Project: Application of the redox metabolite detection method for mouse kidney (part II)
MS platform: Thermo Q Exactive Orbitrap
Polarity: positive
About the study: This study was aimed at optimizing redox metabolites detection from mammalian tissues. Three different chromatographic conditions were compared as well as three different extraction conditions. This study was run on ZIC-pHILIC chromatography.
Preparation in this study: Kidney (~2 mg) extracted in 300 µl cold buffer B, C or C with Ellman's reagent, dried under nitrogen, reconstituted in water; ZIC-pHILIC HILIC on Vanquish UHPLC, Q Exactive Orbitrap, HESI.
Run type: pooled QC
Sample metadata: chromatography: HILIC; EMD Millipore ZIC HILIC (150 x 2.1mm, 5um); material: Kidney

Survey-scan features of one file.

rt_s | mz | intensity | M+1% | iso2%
508 | 144.927 | 1.2e5 | - | -
508 | 202.921 | 7.3e4 | - | -
508 | 268.190 | 5.1e4 | - | -
508 | 389.239 | 4.1e4 | - | -
508 | 274.910 | 3.6e4 | - | -
508 | 391.960 | 3.4e4 | - | -
508 | 300.201 | 3.0e4 | - | -
508 | 237.169 | 2.8e4 | - | -
510 | 233.063 | 1.2e5 | - | -
510 | 263.111 | 9.4e4 | - | -
510 | 322.910 | 7.7e4 | - | -
510 | 400.887 | 5.6e4 | - | -
510 | 156.991 | 5.0e4 | - | -
510 | 361.208 | 5.0e4 | - | -
510 | 117.959 | 4.9e4 | - | -
510 | 186.944 | 3.8e4 | - | -
510 | 190.034 | 3.7e4 | - | -
510 | 304.899 | 3.6e4 | - | -
510 | 288.195 | 3.4e4 | - | -
510 | 482.405 | 3.4e4 | - | -
510 | 117.066 | 3.3e4 | - | -
510 | 285.093 | 2.8e4 | - | -
510 | 145.122 | 2.8e4 | - | -
511 | 234.917 | 8.2e4 | - | -
511 | 141.051 | 5.5e4 | - | -
511 | 370.172 | 5.1e4 | - | -
511 | 342.169 | 3.7e4 | - | -
511 | 336.105 | 3.4e4 | - | -
511 | 274.092 | 3.4e4 | - | -
511 | 196.980 | 3.1e4 | - | -
511 | 136.950 | 3.0e4 | - | -
511 | 215.164 | 2.7e4 | - | -
513 | 176.128 | 2.9e5 | - | -
513 | 123.988 | 6.4e4 | - | -
513 | 299.135 | 5.0e4 | - | -
513 | 320.170 | 4.1e4 | - | -
513 | 173.165 | 4.0e4 | - | -
513 | 255.008 | 3.4e4 | - | -
513 | 142.948 | 2.8e4 | - | -
514 | 185.963 | 6.4e4 | - | -
514 | 244.129 | 5.7e4 | - | -
514 | 435.301 | 4.7e4 | - | -
514 | 203.066 | 4.4e4 | - | -
514 | 239.128 | 3.8e4 | - | -
514 | 424.996 | 3.6e4 | - | -
514 | 403.305 | 3.4e4 | - | -
514 | 185.117 | 3.1e4 | - | -
516 | 205.118 | 2.9e5 | 10 | -
516 | 263.073 | 2.6e5 | - | -
516 | 174.087 | 2.6e5 | - | -
516 | 141.999 | 1.7e5 | - | -
516 | 310.113 | 9.0e4 | - | -
516 | 166.107 | 7.3e4 | - | -
516 | 226.128 | 7.1e4 | - | -
516 | 394.095 | 5.2e4 | - | -
516 | 339.131 | 4.5e4 | - | -
516 | 96.957 | 4.5e4 | - | -
516 | 146.081 | 4.4e4 | - | -
516 | 233.915 | 4.1e4 | - | -
516 | 394.352 | 3.7e4 | - | -
516 | 279.047 | 3.5e4 | - | -
516 | 439.220 | 3.4e4 | - | -
516 | 332.095 | 3.3e4 | - | -
516 | 234.134 | 3.3e4 | - | -
517 | 219.097 | 1.7e5 | - | -
517 | 227.100 | 1.1e5 | - | -
517 | 202.068 | 1.0e5 | - | -
517 | 187.108 | 8.9e4 | - | -
517 | 303.155 | 5.7e4 | - | -
517 | 457.158 | 4.9e4 | - | -
517 | 275.160 | 4.3e4 | - | -
517 | 278.269 | 4.0e4 | - | -
517 | 153.127 | 3.8e4 | - | -
517 | 160.181 | 3.5e4 | - | -
517 | 130.123 | 2.7e4 | - | -
519 | 164.029 | 1.1e5 | - | -
519 | 244.079 | 1.1e5 | - | -
519 | 213.084 | 1.1e5 | - | -
519 | 247.140 | 1.0e5 | - | -
519 | 493.350 | 7.7e4 | - | -
519 | 178.122 | 6.5e4 | - | -
519 | 241.029 | 5.2e4 | - | -
519 | 225.034 | 4.5e4 | - | -
519 | 100.024 | 3.6e4 | - | -
519 | 262.981 | 3.4e4 | - | -
519 | 252.123 | 3.2e4 | - | -
520 | 180.978 | 1.6e5 | - | -
520 | 414.140 | 6.0e4 | - | -
520 | 165.001 | 4.7e4 | - | -
520 | 178.071 | 3.5e4 | - | -
522 | 397.132 | 1.3e5 | - | -
522 | 521.381 | 7.8e4 | - | -
522 | 176.092 | 6.9e4 | - | -
522 | 332.163 | 6.5e4 | - | -
522 | 142.047 | 5.4e4 | - | -
522 | 193.095 | 5.3e4 | - | -
522 | 212.112 | 4.7e4 | - | -
522 | 216.066 | 3.9e4 | - | -
522 | 150.027 | 3.4e4 | - | -
522 | 215.035 | 3.1e4 | - | -
523 | 187.069 | 1.4e5 | - | -
523 | 102.055 | 1.3e5 | - | -
523 | 354.202 | 9.4e4 | - | -
523 | 320.145 | 9.4e4 | - | -
523 | 731.054 | 7.6e4 | - | -
523 | 888.816 | 6.8e4 | - | -
523 | 272.124 | 5.0e4 | - | -
523 | 330.102 | 4.9e4 | - | -
523 | 403.014 | 3.8e4 | - | -
523 | 308.279 | 3.0e4 | - | -
525 | 377.050 | 2.7e5 | 19 | -
525 | 399.032 | 1.6e5 | - | -
525 | 688.114 | 1.3e5 | - | -
525 | 125.076 | 1.2e5 | - | -
525 | 306.030 | 1.1e5 | - | -
525 | 74.060 | 1.0e5 | - | -
525 | 129.139 | 9.9e4 | - | -
525 | 316.188 | 8.7e4 | - | -
525 | 338.182 | 8.1e4 | - | -
525 | 467.042 | 6.7e4 | - | -
525 | 391.101 | 6.4e4 | - | -
525 | 202.960 | 5.2e4 | - | -
525 | 301.074 | 4.9e4 | - | -
525 | 186.185 | 4.2e4 | - | -
525 | 211.019 | 3.8e4 | - | -
525 | 253.179 | 3.8e4 | - | -
525 | 121.065 | 3.5e4 | - | -
526 | 250.051 | 2.2e5 | - | -
526 | 89.107 | 1.8e5 | - | -
526 | 154.058 | 1.1e5 | - | -
526 | 158.996 | 9.5e4 | - | -
526 | 230.006 | 8.7e4 | - | -
526 | 236.998 | 7.3e4 | - | -
526 | 242.113 | 7.0e4 | - | -
526 | 252.997 | 5.0e4 | - | -
526 | 109.101 | 4.2e4 | - | -
526 | 183.101 | 4.0e4 | - | -
528 | 731.498 | 1.7e5 | - | -
528 | 888.646 | 8.7e4 | - | -
528 | 408.272 | 6.0e4 | - | -
528 | 234.185 | 5.9e4 | - | -
528 | 385.003 | 4.8e4 | - | -
529 | 268.051 | 3.0e5 | - | -
529 | 97.991 | 2.9e5 | - | -
529 | 333.569 | 2.3e5 | - | -
529 | 157.074 | 2.2e5 | - | -
529 | 939.637 | 1.7e5 | - | -
529 | 388.173 | 1.4e5 | - | -
529 | 155.107 | 1.2e5 | - | -
529 | 371.042 | 1.1e5 | - | -
529 | 169.986 | 9.5e4 | - | -
531 | 384.066 | 3.0e5 | - | -
531 | 163.075 | 1.5e5 | - | -
531 | 269.111 | 1.3e5 | - | -
531 | 219.995 | 1.3e5 | - | -
531 | 395.049 | 9.7e4 | - | -
532 | 344.146 | 2.6e5 | - | -
532 | 612.170 | 2.4e5 | - | -
532 | 214.091 | 1.8e5 | - | -
532 | 115.964 | 1.3e5 | - | -
534 | 822.559 | 2.8e5 | - | -
535 | 731.276 | 2.9e5 | - | -
535 | 277.083 | 2.5e5 | - | -
535 | 440.060 | 2.2e5 | - | -
537 | 115.050 | 3.0e5 | - | -
537 | 627.153 | 2.7e5 | - | -
537 | 462.146 | 2.4e5 | - | -
537 | 86.060 | 2.0e5 | - | -
538 | 178.043 | 3.1e5 | - | -
538 | 285.109 | 2.5e5 | - | -
538 | 71.072 | 2.4e5 | - | -
538 | 105.110 | 2.3e5 | - | -
539 | 72.055 | 2.2e5 | - | -
541 | 523.198 | 2.9e5 | - | -
541 | 166.062 | 2.6e5 | - | -
541 | 91.769 | 1.6e5 | - | -
542 | 598.098 | 3.1e5 | - | -
542 | 273.018 | 3.0e5 | - | -
542 | 133.083 | 2.7e5 | - | -
542 | 180.086 | 2.6e5 | - | -
542 | 530.121 | 2.5e5 | - | -
542 | 257.546 | 2.2e5 | - | -
542 | 214.986 | 2.2e5 | - | -
542 | 822.307 | 2.0e5 | 103 | -
544 | 123.040 | 2.7e5 | - | -
544 | 95.013 | 2.5e5 | - | -
544 | 258.677 | 2.4e5 | - | -
544 | 100.112 | 2.2e5 | - | -
544 | 97.028 | 1.9e5 | - | -
545 | 376.050 | 2.9e5 | - | -
547 | 620.080 | 2.7e5 | - | -
547 | 108.011 | 2.0e5 | - | -
547 | 125.071 | 1.7e5 | - | -
547 | 241.154 | 1.7e5 | - | -
548 | 298.039 | 3.0e5 | - | -
548 | 449.050 | 1.7e5 | - | -
550 | 130.054 | 2.0e5 | - | -
550 | 775.072 | 2.0e5 | - | -
551 | 126.017 | 2.4e5 | - | -
551 | 217.129 | 1.1e5 | - | -
